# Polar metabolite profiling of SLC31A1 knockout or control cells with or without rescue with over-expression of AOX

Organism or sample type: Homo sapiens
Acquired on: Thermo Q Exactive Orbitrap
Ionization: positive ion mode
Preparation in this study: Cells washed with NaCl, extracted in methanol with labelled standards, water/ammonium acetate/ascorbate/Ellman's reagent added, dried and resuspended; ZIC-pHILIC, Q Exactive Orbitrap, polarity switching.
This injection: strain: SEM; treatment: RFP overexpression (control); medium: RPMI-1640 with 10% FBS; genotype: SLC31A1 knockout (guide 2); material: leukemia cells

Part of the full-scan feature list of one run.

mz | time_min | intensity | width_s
131.053 | 10.56 | 5.1e4 | 12
219.097 | 10.56 | 4.6e4 | 14
241.082 | 10.56 | 4.4e4 | 12
538.140 | 10.56 | 3.7e4 | 15
339.102 | 10.59 | 3.6e5 | 39
322.076 | 10.59 | 3.3e5 | 26
367.097 | 10.59 | 3.3e5 | 56
261.072 | 10.59 | 3.0e5 | 12
426.123 | 10.59 | 2.2e5 | 76
448.119 | 10.59 | 2.1e5 | 46
274.056 | 10.59 | 1.9e5 | 26
258.110 | 10.59 | 1.8e5 | 17
263.076 | 10.59 | 1.7e5 | 49
171.005 | 10.59 | 1.7e5 | 12
174.040 | 10.59 | 1.6e5 | 55
301.053 | 10.59 | 1.3e5 | 17
424.107 | 10.59 | 1.3e5 | 73
373.075 | 10.59 | 1.2e5 | 35
209.077 | 10.59 | 1.1e5 | 32
200.056 | 10.59 | 1.0e5 | 15
332.060 | 10.59 | 8.3e4 | 46
378.102 | 10.59 | 8.0e4 | 82
242.066 | 10.59 | 6.4e4 | 72
377.070 | 10.59 | 6.1e4 | 95
168.011 | 10.59 | 6.1e4 | 29
211.024 | 10.59 | 5.1e4 | 17
433.108 | 10.59 | 4.8e4 | 14
405.099 | 10.59 | 4.8e4 | 52
355.065 | 10.59 | 4.1e4 | 116
556.148 | 10.59 | 3.9e4 | 102
343.065 | 10.59 | 3.9e4 | 32
304.066 | 10.61 | 3.5e5 | 23
276.071 | 10.61 | 3.2e5 | 32
350.070 | 10.61 | 2.0e5 | 55
261.060 | 10.61 | 2.0e5 | 23
289.054 | 10.61 | 1.9e5 | 27
305.049 | 10.61 | 1.9e5 | 21
264.071 | 10.61 | 1.8e5 | 46
167.034 | 10.61 | 1.5e5 | 18
265.055 | 10.61 | 1.2e5 | 12
348.074 | 10.61 | 1.2e5 | 15
213.039 | 10.61 | 1.1e5 | 23
271.044 | 10.61 | 1.0e5 | 26
205.082 | 10.61 | 9.5e4 | 15
224.076 | 10.61 | 8.7e4 | 71
405.112 | 10.61 | 8.6e4 | 50
245.065 | 10.61 | 8.5e4 | 58
225.039 | 10.61 | 8.3e4 | 18
396.112 | 10.61 | 7.7e4 | 68
336.103 | 10.61 | 6.9e4 | 29
402.112 | 10.61 | 6.3e4 | 27
139.039 | 10.61 | 6.1e4 | 29
259.056 | 10.61 | 5.6e4 | 14
284.097 | 10.61 | 5.3e4 | 46
190.035 | 10.61 | 5.2e4 | 61
295.084 | 10.61 | 5.2e4 | 27
301.065 | 10.61 | 4.9e4 | 30
367.069 | 10.61 | 4.6e4 | 30
137.034 | 10.61 | 4.3e4 | 14
171.029 | 10.61 | 4.3e4 | 14
384.112 | 10.61 | 3.8e4 | 14
275.040 | 10.64 | 3.2e5 | 14
411.112 | 10.64 | 2.8e5 | 18
219.050 | 10.64 | 2.5e5 | 12
334.076 | 10.64 | 1.9e5 | 17
252.993 | 10.64 | 1.4e5 | 47
282.081 | 10.64 | 1.1e5 | 18
441.065 | 10.64 | 1.0e5 | 18
458.022 | 10.64 | 8.6e4 | 9
307.076 | 10.64 | 8.0e4 | 50
431.092 | 10.64 | 6.9e4 | 55
228.050 | 10.64 | 6.9e4 | 60
476.033 | 10.64 | 6.7e4 | 12
185.045 | 10.64 | 6.6e4 | 27
300.092 | 10.64 | 6.3e4 | 43
361.075 | 10.64 | 5.9e4 | 75
173.044 | 10.64 | 5.2e4 | 15
422.091 | 10.64 | 4.4e4 | 20
430.090 | 10.64 | 4.1e4 | 12
442.062 | 10.66 | 4.1e5 | 18
338.071 | 10.66 | 2.1e5 | 27
349.087 | 10.66 | 2.0e5 | 21
331.076 | 10.66 | 1.9e5 | 26
433.094 | 10.66 | 1.8e5 | 42
447.017 | 10.66 | 1.5e5 | 14
279.070 | 10.66 | 1.4e5 | 41
201.039 | 10.66 | 1.0e5 | 18
246.985 | 10.66 | 9.7e4 | 18
346.123 | 10.66 | 9.1e4 | 17
286.055 | 10.66 | 8.0e4 | 29
465.145 | 10.66 | 6.3e4 | 38
313.029 | 10.66 | 5.8e4 | 8
241.033 | 10.66 | 5.4e4 | 12
303.070 | 10.66 | 5.3e4 | 44
327.070 | 10.66 | 5.1e4 | 38
247.045 | 10.66 | 4.6e4 | 9
170.045 | 10.66 | 4.6e4 | 17
143.082 | 10.66 | 4.5e4 | 49
450.135 | 10.66 | 4.2e4 | 11
273.037 | 10.69 | 3.2e5 | 14
363.091 | 10.69 | 2.1e5 | 58
319.063 | 10.69 | 2.0e5 | 47
313.066 | 10.69 | 1.7e5 | 21
438.134 | 10.69 | 1.6e5 | 14
258.061 | 10.69 | 1.5e5 | 29
312.092 | 10.69 | 1.5e5 | 36
277.055 | 10.69 | 1.3e5 | 32
452.102 | 10.69 | 1.1e5 | 58
389.081 | 10.69 | 8.9e4 | 17
376.133 | 10.69 | 8.5e4 | 92
340.113 | 10.69 | 7.9e4 | 21
449.103 | 10.69 | 7.6e4 | 81
345.080 | 10.69 | 7.3e4 | 47
328.076 | 10.69 | 6.6e4 | 26
175.071 | 10.69 | 6.3e4 | 18
137.023 | 10.69 | 5.8e4 | 20
428.073 | 10.69 | 5.7e4 | 11
351.031 | 10.69 | 5.3e4 | 6
392.968 | 10.69 | 5.3e4 | 40
388.086 | 10.69 | 5.3e4 | 81
127.039 | 10.69 | 5.3e4 | 53
429.123 | 10.69 | 5.1e4 | 50
241.067 | 10.69 | 5.0e4 | 41
335.058 | 10.71 | 4.1e5 | 15
128.034 | 10.71 | 3.5e5 | 18
330.102 | 10.71 | 3.4e5 | 14
387.063 | 10.71 | 3.3e5 | 29
141.018 | 10.71 | 2.5e5 | 17
295.065 | 10.71 | 2.4e5 | 12
216.087 | 10.71 | 1.2e5 | 18
365.105 | 10.71 | 1.0e5 | 20
215.066 | 10.71 | 7.6e4 | 30
348.091 | 10.71 | 7.0e4 | 52
172.108 | 10.71 | 6.0e4 | 30
506.112 | 10.71 | 4.6e4 | 15
322.095 | 10.71 | 3.9e4 | 21
317.060 | 10.74 | 2.0e5 | 18
589.043 | 10.74 | 1.6e5 | 15
447.074 | 10.74 | 7.6e4 | 53
464.100 | 10.74 | 5.6e4 | 9
358.134 | 10.74 | 4.8e4 | 8
195.029 | 10.74 | 4.3e4 | 17
381.082 | 10.76 | 1.4e5 | 24
231.050 | 10.76 | 1.1e5 | 26
155.034 | 10.76 | 9.9e4 | 21
567.059 | 10.76 | 7.5e4 | 12
387.033 | 10.76 | 6.1e4 | 18
403.037 | 10.76 | 5.3e4 | 17
310.124 | 10.76 | 5.1e4 | 17
265.111 | 10.76 | 3.5e4 | 14
391.043 | 10.79 | 9.6e4 | 14
746.095 | 10.79 | 8.2e4 | 11
309.092 | 10.79 | 6.0e4 | 49
365.057 | 10.79 | 5.7e4 | 14
180.050 | 10.79 | 5.5e4 | 9
236.124 | 10.79 | 5.1e4 | 14
597.999 | 10.79 | 4.3e4 | 9
286.076 | 10.79 | 4.2e4 | 11
321.081 | 10.79 | 4.1e4 | 56
508.002 | 10.81 | 2.8e5 | 17
155.082 | 10.81 | 2.2e5 | 36
97.028 | 10.81 | 1.8e5 | 17
381.102 | 10.81 | 8.3e4 | 59
529.971 | 10.81 | 8.0e4 | 21
769.076 | 10.81 | 6.2e4 | 9
316.065 | 10.81 | 5.2e4 | 85
227.066 | 10.81 | 3.7e4 | 14
426.989 | 10.84 | 4.4e5 | 15
468.004 | 10.84 | 1.4e5 | 17
463.107 | 10.84 | 9.9e4 | 40
809.006 | 10.84 | 8.9e4 | 11
523.129 | 10.84 | 7.7e4 | 50
634.997 | 10.84 | 6.8e4 | 12
570.997 | 10.84 | 6.7e4 | 21
448.972 | 10.84 | 5.5e4 | 14
331.065 | 10.84 | 4.6e4 | 14
464.974 | 10.84 | 3.9e4 | 9
142.050 | 10.84 | 3.6e4 | 31
335.072 | 10.86 | 2.3e5 | 15
463.071 | 10.86 | 2.3e5 | 17
485.053 | 10.86 | 7.5e4 | 17
176.038 | 10.86 | 6.1e4 | 9
442.964 | 10.86 | 5.0e4 | 9
374.091 | 10.86 | 4.3e4 | 58
311.179 | 10.86 | 3.4e4 | 12
164.055 | 10.89 | 1.5e5 | 15
407.128 | 10.89 | 1.3e5 | 18
480.098 | 10.89 | 9.8e4 | 24
363.066 | 10.89 | 7.7e4 | 17
371.059 | 10.89 | 4.7e4 | 26
360.092 | 10.89 | 4.4e4 | 12
387.102 | 10.89 | 3.1e4 | 8
159.040 | 10.91 | 2.7e5 | 11
280.066 | 10.91 | 1.2e5 | 20
292.066 | 10.91 | 7.7e4 | 43
768.059 | 10.91 | 5.7e4 | 9
277.066 | 10.91 | 4.7e4 | 18
382.107 | 10.91 | 4.4e4 | 32
260.197 | 10.91 | 4.3e4 | 11
375.042 | 10.91 | 3.9e4 | 6
